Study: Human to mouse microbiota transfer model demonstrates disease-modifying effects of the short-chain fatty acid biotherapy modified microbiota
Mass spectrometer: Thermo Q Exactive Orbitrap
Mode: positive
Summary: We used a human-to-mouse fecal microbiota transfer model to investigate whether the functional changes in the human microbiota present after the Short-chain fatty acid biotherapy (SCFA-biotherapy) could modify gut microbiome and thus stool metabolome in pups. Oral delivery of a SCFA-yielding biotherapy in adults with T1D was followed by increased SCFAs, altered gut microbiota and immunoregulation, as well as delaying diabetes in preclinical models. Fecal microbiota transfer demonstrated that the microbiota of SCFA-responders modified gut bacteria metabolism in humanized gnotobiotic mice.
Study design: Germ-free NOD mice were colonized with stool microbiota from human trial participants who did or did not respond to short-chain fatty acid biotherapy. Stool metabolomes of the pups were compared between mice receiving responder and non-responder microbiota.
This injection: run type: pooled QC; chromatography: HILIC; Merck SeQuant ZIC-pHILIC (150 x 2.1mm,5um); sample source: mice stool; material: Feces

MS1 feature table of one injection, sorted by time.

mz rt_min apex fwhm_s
611.267 5.03 1.1e6 11
244.155 5.03 1.1e6 5
387.238 5.03 1.1e6 7
390.155 5.03 1.1e6 13
609.325 5.03 1.1e6 10
86.095 5.03 1.1e6 12
549.292 5.05 5.2e6 7
332.219 5.05 3.5e6 8
395.181 5.05 3.5e6 15
347.243 5.05 3.4e6 8
405.218 5.05 3.4e6 7
425.240 5.05 2.6e6 8
325.201 5.05 2.5e6 8
344.183 5.05 2.4e6 11
227.128 5.05 2.2e6 11
426.196 5.05 1.9e6 10
416.171 5.05 1.8e6 21
444.212 5.05 1.6e6 19
397.200 5.05 1.6e6 6
407.182 5.05 1.6e6 8
496.306 5.05 1.6e6 6
239.165 5.05 1.5e6 13
484.303 5.05 1.5e6 5
376.232 5.05 1.4e6 8
137.096 5.05 1.4e6 6
333.157 5.05 1.3e6 5
420.260 5.05 1.3e6 9
303.136 5.05 1.3e6 11
420.213 5.05 1.2e6 9
274.107 5.05 1.2e6 71
358.222 5.05 1.2e6 7
393.167 5.05 1.2e6 15
412.210 5.05 1.1e6 6
291.196 5.06 5.5e6 8
542.272 5.06 5.0e6 9
541.267 5.06 4.2e6 8
452.240 5.06 3.3e6 9
378.249 5.06 3.3e6 8
326.173 5.06 3.2e6 16
325.176 5.06 2.7e6 18
337.177 5.06 2.4e6 19
322.177 5.06 2.2e6 12
251.165 5.06 2.0e6 17
343.212 5.06 1.9e6 9
424.208 5.06 1.9e6 8
408.211 5.06 1.9e6 7
204.124 5.06 1.8e6 13
271.166 5.06 1.8e6 9
354.203 5.06 1.5e6 6
347.161 5.06 1.5e6 14
409.221 5.06 1.4e6 18
343.187 5.06 1.4e6 13
442.200 5.06 1.4e6 14
437.194 5.06 1.4e6 23
381.166 5.06 1.3e6 56
468.215 5.06 1.3e6 7
273.170 5.06 1.3e6 9
458.275 5.06 1.2e6 5
361.176 5.06 1.2e6 28
375.156 5.06 1.2e6 20
257.175 5.06 1.2e6 21
396.214 5.06 1.2e6 10
379.187 5.06 1.2e6 18
194.118 5.06 1.1e6 25
391.186 5.06 1.1e6 30
456.212 5.06 1.1e6 8
467.251 5.08 4.0e6 38
359.229 5.08 3.5e6 11
369.166 5.08 2.7e6 15
307.190 5.08 2.3e6 9
340.188 5.08 2.0e6 15
275.161 5.08 1.7e6 15
491.248 5.08 1.5e6 23
509.262 5.08 1.1e6 7
429.235 5.08 1.1e6 5
326.208 5.08 1.1e6 21
279.135 5.09 3.7e6 38
358.199 5.09 3.3e6 14
479.214 5.09 2.4e6 15
339.155 5.09 2.3e6 26
380.265 5.09 1.9e6 8
394.198 5.09 1.8e6 46
409.197 5.09 1.7e6 10
423.178 5.09 1.6e6 28
363.238 5.09 1.5e6 13
460.256 5.09 1.4e6 12
442.166 5.09 1.4e6 11
244.202 5.09 1.2e6 15
605.341 5.09 1.2e6 7
271.154 5.09 1.1e6 25
325.139 5.11 2.6e6 13
321.145 5.11 2.5e6 75
318.167 5.11 2.4e6 13
242.114 5.11 2.2e6 15
209.118 5.11 2.1e6 15
518.261 5.11 2.0e6 13
389.204 5.11 1.9e6 10
479.251 5.11 1.8e6 9
320.163 5.11 1.8e6 14
318.204 5.11 1.7e6 14
453.237 5.11 1.4e6 9
495.246 5.11 1.4e6 9
345.213 5.11 1.3e6 22
417.172 5.11 1.2e6 18
465.234 5.11 1.1e6 9
303.192 5.11 1.1e6 25
355.186 5.12 5.5e6 15
613.282 5.12 5.3e6 14
269.150 5.12 2.5e6 26
353.171 5.12 2.2e6 30
431.216 5.12 2.0e6 12
395.301 5.12 1.8e6 14
408.214 5.12 1.7e6 21
314.173 5.12 1.6e6 14
309.182 5.12 1.6e6 15
442.317 5.12 1.4e6 24
300.157 5.12 1.4e6 26
405.167 5.12 1.2e6 52
298.177 5.12 1.2e6 14
347.183 5.12 1.2e6 6
251.139 5.12 1.1e6 19
323.160 5.14 2.8e6 31
232.097 5.14 1.9e6 25
288.193 5.14 1.8e6 18
283.166 5.14 1.4e6 47
296.162 5.16 2.3e6 17
257.150 5.16 1.7e6 18
379.151 5.16 1.2e6 25
245.150 5.16 1.2e6 30
254.139 5.16 1.2e6 32
438.225 5.16 1.2e6 8
278.138 5.16 1.1e6 29
302.103 5.16 1.1e6 40
239.139 5.17 5.2e6 18
506.280 5.17 3.9e6 18
400.139 5.17 3.8e6 22
450.176 5.17 3.1e6 19
306.133 5.17 3.0e6 36
448.220 5.17 2.8e6 8
249.126 5.17 2.2e6 18
658.199 5.17 1.9e6 21
366.154 5.17 1.8e6 26
365.172 5.17 1.8e6 27
374.326 5.17 1.7e6 35
333.145 5.17 1.6e6 16
359.182 5.17 1.4e6 38
435.224 5.17 1.3e6 22
259.129 5.17 1.3e6 15
329.115 5.17 1.2e6 16
420.167 5.17 1.2e6 27
330.203 5.17 1.2e6 16
377.171 5.19 4.0e6 16
389.171 5.19 2.2e6 18
237.124 5.19 2.2e6 35
334.129 5.19 2.0e6 17
376.139 5.19 1.8e6 22
232.155 5.19 1.7e6 17
293.150 5.19 1.6e6 27
367.150 5.19 1.5e6 28
198.113 5.19 1.5e6 60
224.128 5.19 1.3e6 68
305.150 5.19 1.3e6 24
335.125 5.19 1.2e6 13
556.156 5.19 1.2e6 17
210.113 5.20 5.2e6 25
336.143 5.20 2.7e6 32
304.212 5.20 2.1e6 15
240.069 5.20 1.9e6 16
408.312 5.20 1.9e6 15
273.124 5.20 1.6e6 20
309.158 5.20 1.5e6 20
367.187 5.20 1.5e6 25
406.149 5.20 1.4e6 21
432.166 5.20 1.3e6 23
380.172 5.20 1.2e6 30
272.161 5.20 1.1e6 17
276.181 5.22 2.7e6 16
335.161 5.22 2.6e6 47
327.155 5.22 2.6e6 23
254.114 5.22 1.9e6 18
355.151 5.22 1.3e6 24
253.143 5.22 1.3e6 29
435.180 5.22 1.2e6 19
262.130 5.22 1.1e6 5
392.134 5.22 1.1e6 22
373.142 5.22 1.1e6 13
125.036 5.23 1.8e6 21
394.150 5.23 1.6e6 24
396.165 5.23 1.2e6 8
332.150 5.23 1.2e6 20
300.193 5.23 1.2e6 20
295.166 5.25 5.9e6 29
283.129 5.25 2.1e6 16
337.140 5.25 1.8e6 20
348.145 5.25 1.7e6 20
287.185 5.25 1.2e6 11
274.177 5.25 1.1e6 25
362.123 5.26 2.1e6 35
409.164 5.26 1.5e6 31
408.166 5.26 1.4e6 18
378.154 5.26 1.2e6 5
247.154 5.26 1.2e6 45
217.155 5.28 5.9e6 21
380.134 5.28 5.6e6 28
322.127 5.28 2.5e6 35
324.158 5.28 2.5e6 23
261.145 5.28 2.3e6 23
277.119 5.28 1.5e6 29
319.128 5.28 1.4e6 40
338.160 5.28 1.4e6 29
381.117 5.28 1.2e6 35
352.175 5.28 1.2e6 11
171.065 5.28 1.2e6 21
299.172 5.29 1.6e6 18
344.131 5.29 1.3e6 26
229.182 5.29 1.2e6 25
266.139 5.31 1.9e6 22
329.171 5.31 1.4e6 45
206.084 5.32 1.9e6 18
301.176 5.32 1.4e6 37
338.122 5.34 3.4e6 31
188.129 5.34 3.3e6 22
195.123 5.34 2.1e6 22
312.158 5.34 1.9e6 21
304.188 5.34 1.4e6 22
327.107 5.34 1.4e6 23
378.197 5.34 1.4e6 25
268.082 5.34 1.1e6 30
265.097 5.35 1.7e6 26
133.101 5.35 1.6e6 36
239.075 5.35 1.1e6 25
297.181 5.37 2.7e6 28
212.137 5.37 1.5e6 35
369.177 5.37 1.4e6 15
253.180 5.38 5.5e6 32
242.139 5.38 1.1e6 26
254.150 5.40 5.3e6 29
263.103 5.40 1.8e6 26
287.161 5.40 1.2e6 22
235.170 5.41 3.5e6 26
223.170 5.41 2.2e6 30
271.191 5.41 2.1e6 18
306.097 5.41 1.1e6 66
293.114 5.41 1.1e6 24
269.113 5.43 2.2e6 29
310.274 5.43 1.6e6 30
246.170 5.44 4.8e6 48
440.361 5.44 1.6e6 50
228.160 5.44 1.3e6 29
246.098 5.44 1.3e6 30
193.123 5.46 5.9e6 59
273.086 5.47 2.7e6 77
284.126 5.47 1.6e6 29
273.182 5.47 1.5e6 35
302.123 5.47 1.5e6 33
216.123 5.49 2.2e6 86
265.118 5.49 2.1e6 62
441.203 5.49 1.4e6 25
285.145 5.49 1.4e6 28
105.055 5.50 1.2e6 22
459.382 5.52 2.1e6 44
397.172 5.52 1.1e6 10
377.267 5.52 1.1e6 27
442.377 5.53 5.1e6 65
508.400 5.53 1.7e6 55
316.153 5.53 1.3e6 42
171.113 5.56 2.8e6 76
236.113 5.56 1.5e6 20
423.179 5.56 1.4e6 15
204.143 5.56 1.2e6 24
439.357 5.58 4.2e6 67
191.092 5.58 1.1e6 23
563.137 5.61 1.3e6 25
396.129 5.61 1.2e6 38
471.348 5.63 2.6e6 56
475.377 5.63 1.1e6 38
455.352 5.64 3.8e6 66
473.363 5.64 3.4e6 66
423.362 5.64 3.0e6 52
624.447 5.64 1.6e6 60
306.191 5.67 1.1e6 49
271.112 5.67 1.1e6 5
474.366 5.70 1.3e6 49
491.373 5.79 2.8e6 68
240.123 5.84 3.8e6 91
324.143 5.84 3.1e6 104
391.208 5.84 3.1e6 14
234.134 5.84 1.2e6 77
312.158 5.84 1.1e6 22
245.139 5.84 1.1e6 47
208.097 5.85 1.9e6 21
332.182 5.85 1.4e6 17
281.150 5.87 3.4e6 75
350.123 5.87 1.9e6 40
273.124 5.87 1.4e6 14
304.139 5.87 1.4e6 51
314.159 5.87 1.4e6 33
307.129 5.87 1.3e6 16
298.147 5.87 1.3e6 8
398.144 5.87 1.2e6 46
432.166 5.87 1.1e6 38
401.208 5.88 4.8e6 24
184.061 5.88 4.7e6 16
400.138 5.88 3.5e6 19
292.118 5.88 3.0e6 65
320.112 5.88 2.2e6 14
242.114 5.88 2.1e6 24
450.177 5.88 1.8e6 18
264.123 5.88 1.5e6 38
240.069 5.88 1.4e6 12
264.087 5.88 1.3e6 28
291.134 5.88 1.2e6 30
212.128 5.88 1.1e6 22
269.162 5.88 1.1e6 55
226.108 5.90 3.9e6 45
284.112 5.90 2.2e6 52
250.108 5.90 1.4e6 95
369.167 5.90 1.3e6 17
329.114 5.90 1.2e6 35
324.107 5.90 1.1e6 38
239.139 5.91 3.1e6 18
296.113 5.91 2.9e6 81
282.132 5.91 2.8e6 29
364.138 5.91 2.7e6 21
453.235 5.91 2.4e6 29
184.097 5.91 2.2e6 53
354.154 5.91 2.1e6 25
231.134 5.91 2.1e6 59
229.118 5.91 1.8e6 62
111.044 5.91 1.4e6 88
284.148 5.91 1.2e6 28
304.118 5.91 1.2e6 65
229.181 5.91 1.1e6 18
268.118 5.93 3.3e6 79
325.092 5.93 2.2e6 29
309.144 5.93 1.7e6 57
361.140 5.93 1.5e6 34
195.123 5.93 1.5e6 21
325.155 5.93 1.5e6 24
378.118 5.93 1.3e6 28
148.097 5.93 1.2e6 30
199.061 5.93 1.2e6 17
355.151 5.93 1.1e6 28
301.139 5.93 1.1e6 44
230.139 5.93 1.1e6 21
239.075 5.93 1.1e6 8
241.071 5.94 2.9e6 60
238.108 5.94 2.7e6 45
190.108 5.94 2.6e6 50
224.092 5.94 2.3e6 42
270.134 5.94 1.9e6 31
226.119 5.94 1.7e6 40
186.113 5.94 1.5e6 24
338.160 5.94 1.3e6 17
248.092 5.96 3.3e6 34
296.149 5.96 1.8e6 27
201.076 5.96 1.6e6 44
302.123 5.96 1.4e6 38
356.134 5.96 1.3e6 15
251.103 5.96 1.3e6 106
346.129 5.96 1.2e6 63
176.092 5.96 1.2e6 81
356.170 5.96 1.2e6 6
381.139 5.96 1.2e6 16
192.087 5.96 1.1e6 47
255.086 5.97 5.6e6 77
258.134 5.97 3.3e6 74
210.077 5.97 2.3e6 35
278.102 5.97 1.9e6 72
166.087 5.97 1.7e6 39
365.144 5.97 1.5e6 21
144.102 5.97 1.5e6 23
168.113 5.97 1.4e6 46
315.156 5.97 1.3e6 32
368.170 5.97 1.2e6 34
352.138 5.99 4.9e6 82
310.128 5.99 4.8e6 49
235.108 5.99 4.4e6 75
229.155 5.99 3.8e6 76
130.086 5.99 2.4e6 50
298.128 5.99 2.4e6 33
326.159 5.99 2.3e6 52
252.123 5.99 1.9e6 88
316.138 5.99 1.7e6 20
300.144 5.99 1.7e6 60
218.093 5.99 1.6e6 34
332.113 5.99 1.5e6 26
259.129 5.99 1.3e6 28
258.097 5.99 1.2e6 101
358.149 5.99 1.2e6 25
203.092 5.99 1.1e6 43
290.137 5.99 1.1e6 25
283.141 6.00 4.4e6 65
266.102 6.00 3.3e6 88
308.112 6.00 2.0e6 26
241.118 6.00 1.7e6 34
351.168 6.00 1.6e6 17
328.139 6.00 1.3e6 52
234.077 6.00 1.3e6 128
224.103 6.02 4.4e6 69
